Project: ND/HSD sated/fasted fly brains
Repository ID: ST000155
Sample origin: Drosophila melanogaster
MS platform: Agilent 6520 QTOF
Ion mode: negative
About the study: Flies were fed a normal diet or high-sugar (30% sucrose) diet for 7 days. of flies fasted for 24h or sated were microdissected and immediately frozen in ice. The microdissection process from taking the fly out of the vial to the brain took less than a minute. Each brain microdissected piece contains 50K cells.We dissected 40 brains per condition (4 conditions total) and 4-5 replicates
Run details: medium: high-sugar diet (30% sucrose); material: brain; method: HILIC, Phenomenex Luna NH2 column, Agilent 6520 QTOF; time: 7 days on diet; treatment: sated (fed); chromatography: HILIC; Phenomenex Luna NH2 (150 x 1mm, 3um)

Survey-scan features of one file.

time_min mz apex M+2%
27.66 208.934 7.0e3 -
29.21 1040.040 1.4e4 -
29.21 156.946 3.2e3 -
30.03 210.925 3.2e3 -
31.28 210.924 2.8e3 -
31.36 1041.043 4.9e3 -
31.53 1040.040 1.9e4 -
32.03 456.831 3.0e3 -
32.36 248.973 4.1e3 -
32.43 210.924 3.1e3 -
32.91 1040.040 3.2e4 5
32.91 982.995 1.1e4 -
33.04 210.926 3.3e3 -
33.33 1040.039 1.9e4 -
33.58 248.973 4.2e3 -
34.39 1040.038 1.8e4 -
34.73 210.925 3.3e3 -
36.14 248.975 3.7e3 -
36.23 1040.038 2.0e4 -
36.98 1040.039 2.3e4 -
